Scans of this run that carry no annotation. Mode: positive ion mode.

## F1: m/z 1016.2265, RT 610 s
1016.2261 100,
1014.3611 16,
1014.3027 18,
1013.7489 21,
1012.7557 11,
1012.7053 12,
996.0253 19,
995.1703 18,
994.6738 23,
961.2916 12,
958.6616 22,
937.1404 14,
846.0237 12,
814.5911 14,
797.5676 12,
564.7394 14,
533.3463 15,
317.2185 13,
291.2132 14,
233.1722 19,
117.0917 64,
87.0457 31

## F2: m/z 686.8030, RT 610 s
686.8020 100,
685.1722 5,
684.4690 10,
683.5599 6,
683.4540 8,
679.4495 5,
677.5690 5,
646.3896 4,
545.3578 4,
403.2466 4,
389.2573 5,
352.8163 4,
258.1679 5,
244.1654 5,
229.1440 4,
186.1214 6,
175.1306 8,
117.0905 15,
115.0745 4,
99.0811 11,
89.0591 8,
87.0422 11

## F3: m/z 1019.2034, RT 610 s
1019.2059 100,
1017.6877 94,
1017.4727 5,
1017.2482 17,
1016.8972 5,
1016.7230 26,
1016.2144 25,
1016.0911 5,
1015.6991 23,
1015.2085 20,
995.1850 8,
994.6915 7,
932.1260 4,
851.5215 8,
678.9923 4,
445.2807 4,
374.2236 5,
358.1653 5,
258.1702 4,
117.0909 14,
99.0784 5,
87.0440 8

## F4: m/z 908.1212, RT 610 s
908.1218 100,
906.1283 17,
905.7452 8,
905.6259 36,
905.2354 14,
905.1370 42,
904.9600 21,
904.5881 11,
884.6201 7,
850.2538 7,
821.5475 8,
783.5587 8,
741.5286 9,
737.4963 10,
701.4639 9,
487.3176 7,
415.2133 11,
302.1839 8,
203.1301 9,
177.1165 15,
176.1472 10,
87.0454 13

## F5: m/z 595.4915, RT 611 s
595.4920 100,
593.5898 7,
593.5106 3,
592.3549 2,
578.4506 2,
522.1691 2,
483.7848 2,
478.7375 2,
459.1619 2,
435.2870 2,
434.3021 4,
433.3035 4,
412.1900 2,
384.9748 2,
382.0799 2,
328.3481 2,
310.3088 8,
290.7099 1,
271.9816 2,
257.9782 1,
190.8991 2,
117.0905 2

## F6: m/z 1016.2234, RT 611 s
1016.2173 100,
1014.7085 13,
1014.2491 18,
1013.7284 31,
1013.2287 30,
1012.7121 18,
996.1682 17,
995.2010 18,
994.6901 15,
931.6281 15,
719.4761 10,
515.3176 11,
475.2937 16,
313.2007 11,
261.1659 10,
203.1230 19,
186.1243 14,
175.1301 19,
117.0928 54,
99.0777 18,
87.0439 73,
81.0319 16

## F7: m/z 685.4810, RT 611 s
679.4568 20,
387.2332 19,
371.2573 26,
368.1440 22,
307.2591 37,
297.1008 21,
265.1871 21,
247.8336 20,
216.9222 23,
203.1212 20,
186.1217 22,
176.1416 22,
175.1292 62,
157.1087 20,
117.0909 100,
88.0485 28,
87.0421 55,
81.0302 60

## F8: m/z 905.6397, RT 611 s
905.6449 100,
903.6337 36,
903.1525 52,
903.1129 59,
902.6172 92,
902.5455 17,
902.0934 73,
901.5919 51,
885.6235 14,
879.1003 23,
878.5806 17,
764.6338 12,
559.5166 14,
337.1022 27,
254.1530 13,
237.1470 15,
228.1058 13,
215.1541 35,
208.1454 13,
157.1252 18,
99.0795 19,
87.0450 29

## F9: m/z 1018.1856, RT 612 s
1018.1842 100,
1016.2133 28,
1016.1030 4,
1015.7108 23,
1015.2031 28,
1015.1104 2,
1014.7499 4,
1014.2156 2,
996.1707 3,
995.7162 4,
995.1758 5,
994.6823 3,
533.3459 2,
203.1252 6,
200.1188 3,
176.1271 2,
175.1333 4,
145.0889 2,
101.0969 3,
99.0770 4,
87.0442 16,
81.0286 3

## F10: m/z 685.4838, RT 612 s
683.5593 25,
683.4346 42,
621.2911 26,
487.3159 30,
417.2450 26,
409.2701 30,
371.2368 38,
305.8708 27,
302.2154 40,
291.2188 30,
273.1820 60,
247.8310 32,
244.1648 32,
233.1762 73,
215.1357 34,
203.1292 34,
186.1292 26,
176.1324 28,
175.1313 51,
117.0907 100,
87.0439 76,
81.0324 43

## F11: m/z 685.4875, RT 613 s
683.9402 21,
683.4785 34,
679.4677 17,
429.2881 27,
325.2265 33,
273.1873 18,
267.1795 52,
258.1646 17,
255.1568 19,
244.1674 40,
233.1747 23,
229.1426 18,
215.1463 24,
200.1221 19,
186.1233 23,
175.1354 72,
117.0908 100,
101.0936 27,
87.0453 79,
81.0302 18

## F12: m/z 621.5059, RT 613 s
621.5055 100,
619.5289 3,
619.4294 23,
619.3692 45,
618.9166 6,
618.4781 4,
618.4324 3,
617.6434 3,
573.3629 7,
532.3676 3,
528.3585 3,
515.3170 4,
325.1876 4,
307.1562 3,
287.1754 4,
282.2484 4,
244.1611 4,
216.9223 3,
200.1246 3,
153.1220 3,
108.0791 3,
101.0719 3

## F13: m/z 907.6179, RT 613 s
907.6173 100,
905.6378 27,
905.1411 28,
904.6156 11,
904.1371 6,
903.6877 9,
903.6179 9,
903.1362 11,
887.0502 6,
885.6066 8,
885.1313 7,
884.6229 11,
764.1886 7,
429.2780 8,
371.2357 8,
360.7455 9,
322.2294 6,
293.1916 6,
215.1658 10,
145.0905 6,
145.0675 5,
117.0895 10

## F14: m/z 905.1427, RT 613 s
905.1443 58,
903.5740 31,
903.1919 22,
903.1200 72,
903.0547 20,
902.6194 99,
902.5641 27,
902.0975 94,
901.6048 100,
886.0974 21,
879.5964 25,
802.8544 19,
693.4737 19,
523.4159 19,
438.2884 19,
429.2894 20,
337.0954 25,
262.2006 18,
215.1626 25,
210.8999 20,
157.1214 69,
99.0798 21

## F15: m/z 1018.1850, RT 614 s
1018.1851 100,
1016.6464 4,
1016.5495 2,
1016.3547 2,
1016.2234 42,
1016.1224 2,
1015.7059 36,
1015.2067 34,
1014.2447 2,
1013.7476 3,
995.6816 2,
995.1873 5,
994.6900 5,
621.4198 2,
417.2486 3,
233.1760 2,
229.1474 2,
203.1349 2,
175.1328 4,
117.0943 2,
87.0443 6,
81.0320 2

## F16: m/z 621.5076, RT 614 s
621.5059 100,
619.3715 34,
619.2241 4,
618.4210 7,
618.3874 8,
617.9067 5,
573.3590 5,
365.1386 7,
340.2753 3,
337.1043 10,
330.9789 5,
307.1918 5,
290.9422 5,
277.1651 4,
243.1609 5,
238.9518 4,
217.0956 5,
216.9210 3,
99.0796 4,
90.9771 4,
87.0432 4,
80.9492 5

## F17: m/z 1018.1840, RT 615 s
1018.1827 100,
1016.2167 31,
1015.7094 35,
1015.3467 2,
1015.2074 33,
1015.0847 2,
1014.2381 5,
996.6614 2,
995.6757 5,
995.1761 6,
994.6841 6,
966.1744 2,
823.5406 2,
685.4384 2,
447.2937 2,
359.2079 2,
313.1964 4,
203.1318 3,
117.0924 6,
115.0722 2,
87.0445 18,
81.0315 2

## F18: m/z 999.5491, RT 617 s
999.5546 3,
687.4479 4,
686.4372 8,
685.4338 17,
371.1016 5,
359.0269 2,
355.0687 3,
339.1147 3,
338.1073 16,
337.1049 100,
299.0635 2,
225.0426 2

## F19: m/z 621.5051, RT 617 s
621.5083 100,
619.9108 2,
619.3666 33,
619.2785 2,
618.5555 2,
618.3856 3,
617.9188 3,
586.5519 2,
583.4786 2,
573.3627 4,
496.3332 1,
467.1876 2,
454.9725 2,
454.8795 1,
453.9204 2,
419.2583 2,
417.0056 1,
339.1992 2,
337.0987 3,
306.2112 1,
184.8902 1,
81.0297 2

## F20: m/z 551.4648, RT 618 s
551.4656 100,
549.3966 1,
549.3621 1,
548.3406 1,
535.4180 1,
523.5790 1,
416.1237 1,
410.0362 1,
384.0313 1,
381.9836 1,
380.9332 1,
338.0940 1,
318.8628 1,
297.2879 1,
295.3219 1,
281.1408 1,
258.0063 1,
216.9026 1,
173.1528 1,
161.0192 1,
117.9594 1,
101.0613 1

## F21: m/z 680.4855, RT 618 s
678.4084 11,
677.4066 18,
665.4678 10,
664.4570 32,
663.4538 100,
608.3940 13,
607.3934 38,
552.3287 15,
551.3290 37,
497.2733 5,
496.2675 8,
495.2674 40,
440.2039 8,
439.2014 34,
383.1419 24,
366.1396 19,
365.1364 50,
337.1039 31,
327.0805 7,
251.0471 7,
117.0919 6,
87.0447 5

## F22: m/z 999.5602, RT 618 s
686.4398 7,
685.4373 17,
371.1023 5,
355.0693 4,
339.1064 3,
338.1087 23,
337.1051 100,
299.0640 4,
285.0113 4,
225.0434 2,
223.0629 3

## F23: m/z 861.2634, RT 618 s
861.2604 100,
859.7625 16,
859.7109 11,
859.6215 44,
859.2700 20,
858.8974 8,
858.6837 10,
858.6447 9,
858.0977 8,
857.9643 8,
853.6126 13,
849.6493 10,
816.0662 8,
802.8867 14,
679.4766 8,
467.3038 8,
447.2917 8,
286.8182 9,
196.1695 11,
175.1341 11,
117.0869 20,
87.0439 10

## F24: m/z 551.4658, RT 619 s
551.4655 100,
549.4861 7,
535.0385 3,
472.0063 3,
371.0999 4,
355.0728 4,
348.9512 4,
345.2310 3,
337.1054 4,
299.3599 8,
298.3441 3,
283.0307 3,
268.2639 3,
226.9614 3,
221.1177 4,
216.9199 4,
200.1195 4,
195.0989 3,
184.0915 4,
132.9805 3,
95.9901 3,
81.0330 3

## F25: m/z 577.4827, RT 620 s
577.4843 100,
575.5323 5,
575.3981 17,
549.3964 4,
536.9888 3,
535.4446 3,
534.9790 4,
533.9981 3,
513.4612 4,
476.0846 3,
465.2676 3,
365.1461 3,
353.2328 4,
341.3162 3,
341.1100 3,
339.1736 4,
281.2297 4,
245.0002 4,
203.0688 3,
132.9843 3,
129.1311 3,
90.9773 3

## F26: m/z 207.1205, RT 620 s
207.1240 88,
166.0973 23,
165.1135 100,
165.0890 8,
150.0662 5,
148.0866 45,
125.0663 3,
124.0876 25,
124.0459 3,
94.0648 2,
84.0454 4,
83.0592 14

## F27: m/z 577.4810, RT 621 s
577.4792 100,
575.4091 13,
575.3606 3,
575.3190 4,
575.1545 2,
575.1226 4,
574.5502 3,
574.4758 4,
574.0692 4,
545.2673 2,
425.2272 3,
408.2051 3,
337.1149 3,
325.0645 2,
265.1268 2,
255.9981 2,
254.9929 2,
148.1218 2,
145.0824 2,
140.0634 3,
132.9858 3,
90.9755 3

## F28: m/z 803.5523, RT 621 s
803.5569 100,
801.9799 9,
801.8981 29,
801.5671 64,
801.2352 56,
800.5460 11,
800.0266 11,
795.5436 13,
701.6979 7,
670.4644 12,
583.3788 12,
555.3743 8,
554.8793 15,
467.3070 10,
351.2194 8,
286.8533 8,
273.1891 9,
248.1675 9,
174.0737 8,
117.0903 38,
101.0942 9,
87.0429 11

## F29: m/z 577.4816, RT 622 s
577.4774 100,
575.4146 12,
574.4550 6,
574.4046 2,
574.3588 3,
538.6503 3,
443.1987 2,
415.7581 2,
407.3034 2,
337.1063 5,
315.1325 2,
255.9682 2,
254.9905 2,
254.9573 2,
236.1582 3,
235.2051 2,
233.0729 3,
191.0334 3,
107.9653 3,
99.0666 2,
90.9804 3,
87.0222 2

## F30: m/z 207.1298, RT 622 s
190.0925 5,
166.0984 40,
165.1123 100,
165.0840 2,
164.8474 3,
164.0816 2,
151.9158 3,
150.0684 3,
149.0882 8,
148.0870 65,
125.0893 3,
125.0524 2,
124.0854 24,
84.0629 2,
84.0432 7,
83.0609 14

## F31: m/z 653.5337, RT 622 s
653.5323 58,
651.6992 6,
365.1232 2,
339.1049 3,
338.1064 25,
337.1060 100,
216.9171 3

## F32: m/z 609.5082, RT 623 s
609.5077 100,
607.9814 2,
607.5137 3,
607.3900 3,
606.3834 2,
588.8868 3,
588.3726 3,
561.3668 2,
540.2792 2,
506.7872 2,
465.3740 3,
354.3138 2,
337.1082 2,
325.1925 3,
286.1989 3,
226.9517 5,
206.8780 3,
145.0822 2,
126.1317 2,
119.0851 2,
118.9764 2,
87.0399 6

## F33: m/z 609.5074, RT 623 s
609.5071 100,
607.4329 3,
607.3871 2,
606.4752 2,
605.5513 2,
401.2809 3,
309.2985 2,
295.2043 3,
284.2803 2,
277.0518 2,
261.1765 3,
256.2052 2,
233.1699 2,
220.9639 2,
217.1147 3,
200.1160 2,
169.0681 2,
163.0032 2,
101.0955 2,
101.0701 2,
87.0421 3,
81.0716 2

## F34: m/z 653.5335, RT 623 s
653.5309 24,
339.1089 3,
338.1029 15,
337.1055 100

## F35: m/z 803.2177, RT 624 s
803.2225 100,
801.5591 36,
801.2385 14,
800.6863 7,
800.5859 8,
800.2427 6,
799.5854 6,
796.5515 7,
795.5490 6,
679.4530 6,
641.4358 6,
621.4162 6,
612.4236 6,
563.3749 6,
447.2927 7,
400.9708 6,
383.2600 6,
380.2508 6,
363.9104 6,
302.2103 7,
175.1331 6,
81.0300 9

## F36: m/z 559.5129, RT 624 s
559.5191 100,
557.9130 2,
557.4528 3,
557.3832 2,
529.8508 2,
515.3093 4,
346.2439 2,
337.2324 2,
337.1039 2,
280.2633 1,
272.2450 1,
255.1249 1,
226.9472 1,
225.1077 1,
206.1216 2,
158.9628 1,
125.0217 2,
120.9668 1,
101.0712 3,
90.9767 1,
88.0414 1,
87.0429 2

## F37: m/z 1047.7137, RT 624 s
1047.7070 100,
1046.2079 7,
1045.7394 9,
1045.3799 4,
1045.2606 15,
1045.1819 6,
1044.7336 34,
1044.6252 4,
1044.2268 18,
1024.6877 4,
1024.2201 6,
1023.6970 5,
937.1580 3,
914.3567 3,
893.6055 4,
686.4443 3,
325.2152 3,
320.2259 6,
292.7092 3,
145.0865 6,
117.0904 7,
87.0458 13

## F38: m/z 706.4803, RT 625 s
706.4832 89,
704.9692 18,
704.8188 9,
704.5287 14,
704.4772 18,
704.1470 33,
703.8106 12,
702.8552 9,
664.0743 9,
429.2756 9,
408.9531 8,
407.2937 9,
366.1432 22,
365.1797 8,
365.1356 100,
337.1064 12,
286.1762 7,
248.1573 8,
175.1333 11,
151.0202 8,
117.0885 9,
87.0456 20

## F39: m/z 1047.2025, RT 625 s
1047.2042 100,
1045.2325 26,
1044.7275 29,
1044.2322 29,
1043.7626 3,
1043.2628 2,
1035.7281 3,
1024.7280 4,
1024.2059 8,
1023.7109 6,
881.6059 2,
863.5695 2,
407.3207 3,
287.1823 4,
261.1700 4,
258.1581 3,
215.1260 3,
203.1301 3,
186.1434 3,
184.8863 3,
87.0441 19,
81.0308 3

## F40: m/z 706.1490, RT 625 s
706.1478 100,
704.4998 28,
704.1415 15,
703.8261 12,
703.5145 6,
702.5176 7,
700.6328 5,
691.3513 6,
561.5231 6,
535.3629 6,
389.2501 8,
367.1439 6,
366.1435 15,
365.1354 64,
305.8774 6,
296.1886 10,
261.1658 5,
247.8445 7,
247.8259 6,
215.1448 10,
81.0311 11

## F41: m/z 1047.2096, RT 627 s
1047.2047 100,
1045.6532 3,
1045.2378 22,
1044.7247 26,
1044.6116 3,
1044.2291 26,
1043.2405 2,
1024.7029 4,
1024.1938 9,
1023.7251 3,
1023.6815 4,
1001.1717 2,
997.6584 2,
939.6089 2,
792.5013 2,
707.4404 2,
559.5062 2,
233.1677 4,
203.1290 5,
117.0892 3,
87.0444 21,
81.0309 3

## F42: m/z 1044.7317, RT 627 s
1044.7305 100,
1042.7585 18,
1042.2655 22,
1041.7532 14,
1025.1884 8,
1024.7556 10,
1024.2107 34,
1023.7018 12,
918.0809 9,
912.6375 7,
861.2639 8,
822.2347 8,
817.7596 7,
766.2798 7,
591.3732 8,
417.2516 8,
341.1898 12,
261.1725 8,
203.1269 17,
200.1281 7,
117.0901 26,
87.0434 74

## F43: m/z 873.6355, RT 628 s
871.7164 2,
871.6459 3,
871.1147 5,
870.9431 4,
870.6478 4,
870.5990 8,
869.6811 3,
869.3249 2,
560.5218 41,
560.4618 3,
559.5177 100,
337.1041 6,
331.1912 2,
207.1227 5,
115.0735 2,
87.0428 3

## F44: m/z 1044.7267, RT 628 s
1044.7390 100,
1042.7572 16,
1042.2549 11,
1041.7440 17,
1040.6182 7,
1025.2006 5,
1024.6989 9,
1024.2056 14,
1023.7078 22,
960.6461 6,
925.7440 6,
883.5951 6,
881.6102 7,
835.5790 8,
651.4446 6,
559.5113 6,
545.3671 5,
319.2074 7,
203.1237 15,
117.0925 13,
87.0447 39,
81.0313 15

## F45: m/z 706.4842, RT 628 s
706.4844 100,
704.9623 10,
704.8322 18,
704.4947 16,
704.1506 17,
703.8066 12,
699.8353 7,
366.1404 21,
365.1344 66,
345.2335 6,
316.7099 8,
295.8591 7,
273.1911 8,
267.1833 8,
247.8260 9,
233.1707 9,
200.1234 6,
186.1231 17,
175.1328 8,
117.0930 9,
87.0455 12,
81.0322 7

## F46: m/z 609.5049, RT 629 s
609.5069 100,
607.9014 2,
607.4952 3,
607.0767 2,
603.3393 1,
570.7651 1,
542.2556 1,
489.3427 3,
443.1489 2,
403.1165 2,
395.1933 2,
358.1923 1,
352.2037 1,
309.2990 2,
301.3109 2,
300.3067 2,
281.3015 2,
238.9023 2,
226.9530 3,
215.1423 2,
176.9722 2,
175.1315 2

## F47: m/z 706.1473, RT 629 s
706.1439 100,
704.4920 13,
704.1508 12,
703.8167 22,
703.1796 4,
661.4415 4,
545.3680 5,
505.3543 4,
429.2912 4,
366.1339 9,
365.1328 46,
337.0990 5,
315.2120 4,
302.2115 5,
291.2211 4,
273.1535 4,
244.1627 6,
186.1279 4,
175.1359 8,
117.0884 10,
87.0435 22,
81.0317 6

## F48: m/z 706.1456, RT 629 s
706.1525 100,
704.5005 21,
704.4733 21,
704.1600 13,
703.8126 19,
699.1782 5,
698.8246 5,
366.1419 9,
365.1370 66,
363.9187 6,
316.2123 5,
305.8601 5,
302.2076 7,
273.1887 6,
255.1566 5,
229.1400 7,
215.1456 6,
200.1201 4,
186.1255 8,
117.0892 14,
87.0447 15,
81.0314 7

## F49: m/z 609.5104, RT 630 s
609.5089 100,
607.3604 2,
606.6072 2,
606.3682 3,
590.0730 2,
588.4083 4,
543.0148 2,
492.1589 3,
404.2023 2,
381.2941 2,
377.2180 2,
337.1046 3,
335.0827 2,
314.9539 2,
301.1129 2,
299.0168 2,
282.2805 3,
269.2242 2,
200.0657 2,
185.8833 2,
102.0759 2,
87.0446 3

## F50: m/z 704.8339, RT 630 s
704.8369 35,
702.4995 15,
684.9498 7,
671.4670 9,
591.3783 7,
487.3174 7,
366.1457 14,
365.1372 100,
306.2127 7,
267.1749 15,
261.1707 11,
255.1561 10,
244.1700 9,
233.1734 7,
215.1428 16,
203.1303 15,
186.1282 21,
175.1324 10,
139.0751 7,
117.0919 31,
87.0441 26

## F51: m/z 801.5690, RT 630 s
801.5737 100,
800.0322 17,
799.5116 19,
798.5637 17,
679.4691 28,
621.4100 15,
583.3956 17,
505.3383 18,
496.3331 25,
467.3165 20,
447.3007 25,
438.7990 22,
409.2651 19,
366.1293 17,
325.8829 18,
186.1269 34,
175.1329 42,
157.1230 23,
117.0891 19,
99.0808 17,
87.0437 16,
81.0296 19

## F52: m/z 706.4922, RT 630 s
706.4852 100,
704.9877 3,
704.8289 11,
704.4854 13,
704.1552 13,
703.8116 10,
467.8283 5,
417.2451 4,
389.2495 6,
380.2568 5,
367.1440 4,
366.1461 9,
365.1351 48,
267.1756 6,
247.8377 5,
233.1734 5,
215.1465 7,
186.1242 11,
175.1362 9,
117.0907 10,
99.0797 6,
87.0435 5

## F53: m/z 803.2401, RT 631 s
801.5753 100,
801.3882 15,
801.2346 39,
800.7095 14,
800.2347 12,
799.9163 22,
796.5436 14,
758.5326 12,
737.5038 16,
621.4277 26,
612.4143 15,
563.3755 15,
505.3362 15,
496.8275 15,
496.3306 21,
467.3090 18,
438.2871 17,
389.2495 14,
273.1906 16,
244.1742 14,
117.0952 15,
99.0798 26

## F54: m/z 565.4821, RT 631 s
565.4810 100,
563.6830 2,
563.5336 2,
563.4675 2,
563.3819 6,
562.5286 4,
562.4026 2,
562.3297 6,
559.3964 2,
417.3571 2,
361.1322 2,
338.1051 2,
337.1073 3,
313.7286 2,
310.3212 6,
309.3248 2,
299.3062 3,
283.2856 2,
282.2774 8,
281.2986 3,
171.0096 2,
90.9777 3

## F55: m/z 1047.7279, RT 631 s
1047.7194 100,
1046.0596 2,
1045.7521 26,
1045.3945 3,
1045.2404 26,
1044.7345 27,
1044.2219 17,
1043.7617 3,
1028.6938 2,
1024.6957 2,
1024.2054 6,
1018.7067 3,
766.4820 2,
459.1800 2,
399.2418 3,
299.1525 3,
291.2150 3,
261.1664 3,
203.1342 3,
186.1264 4,
175.1333 4,
87.0427 7

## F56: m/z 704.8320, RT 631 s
704.8289 37,
702.5296 10,
699.1491 11,
670.4512 8,
603.9136 8,
389.2511 8,
366.1374 12,
365.1378 100,
344.9048 8,
332.9097 8,
305.8724 12,
287.1869 7,
273.1900 14,
244.1660 27,
233.1758 12,
215.1457 8,
200.1216 17,
175.1321 9,
117.0923 19,
115.0738 9,
87.0449 31,
81.0306 17

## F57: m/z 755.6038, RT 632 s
755.5984 100,
754.0214 23,
753.2812 8,
752.5724 7,
752.5135 9,
734.4990 10,
733.9754 6,
677.5363 6,
665.3385 6,
571.4069 7,
523.3117 6,
505.3353 9,
499.3893 8,
436.2517 6,
337.1008 7,
259.0462 6,
214.1483 9,
195.0962 6,
177.1226 6,
175.1374 9,
101.0712 6,
87.0453 18

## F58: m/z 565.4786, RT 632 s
565.4818 100,
563.5035 4,
563.3668 13,
563.3328 9,
562.5342 4,
562.3295 5,
475.0345 3,
458.2674 3,
428.9842 3,
417.2780 3,
371.1318 3,
311.2932 2,
310.3098 16,
309.3267 5,
301.3256 3,
282.2792 13,
281.2871 4,
251.1295 3,
226.9512 7,
158.9645 3,
157.1103 5,
133.0891 4

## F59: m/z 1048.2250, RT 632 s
1048.2234 100,
1046.7068 77,
1046.2535 10,
1045.7462 23,
1045.5825 3,
1045.2479 29,
1045.1088 2,
1044.7289 21,
1044.2334 9,
1044.1619 4,
1041.8734 2,
1024.6925 7,
1024.1987 3,
995.1606 3,
989.9390 3,
708.4573 3,
707.4683 2,
198.1278 2,
175.1320 2,
117.0946 3,
99.0807 4,
87.0437 14

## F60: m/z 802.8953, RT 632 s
802.8848 100,
801.2437 29,
800.5682 8,
800.5277 8,
799.5939 12,
795.5535 10,
737.5056 10,
612.4095 7,
563.3798 10,
496.3366 10,
447.2902 10,
438.7932 9,
438.2753 9,
421.9584 8,
389.2663 8,
381.9384 9,
325.2227 9,
321.1997 7,
255.1553 8,
175.1305 11,
117.0930 14,
99.0799 9

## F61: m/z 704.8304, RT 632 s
704.8370 24,
702.8350 11,
702.5053 12,
701.5812 8,
701.0021 10,
686.3090 9,
664.8090 9,
623.4297 9,
588.8719 10,
366.1403 14,
365.1346 100,
334.8889 11,
282.1968 9,
244.1721 14,
215.1453 17,
203.1261 9,
175.1466 9,
157.1097 12,
117.0901 46,
99.0793 14,
87.0432 18,
81.0319 12

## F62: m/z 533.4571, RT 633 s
533.4565 91,
531.4835 4,
531.3802 14,
531.3184 7,
530.3273 4,
485.3002 4,
403.7732 3,
337.1015 5,
326.8163 2,
299.3044 14,
283.2848 6,
283.2603 2,
282.2790 100,
282.2137 3,
281.2964 21,
281.1781 2,
280.9839 3,
226.9561 3,
216.9255 3,
140.1218 2,
136.0833 3,
101.0690 3

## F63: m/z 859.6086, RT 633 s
859.6166 100,
857.6451 17,
857.5811 17,
856.7272 17,
853.5779 29,
803.9008 16,
803.5595 23,
803.2234 20,
737.5046 17,
670.4678 20,
641.4320 18,
621.4219 26,
583.9092 20,
525.3588 23,
496.3228 18,
467.3185 16,
447.2989 16,
364.2479 22,
331.2225 19,
175.1297 18,
87.0439 31,
81.0307 20

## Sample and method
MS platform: maXis
This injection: run type: blank
Study: Danone fermentation study
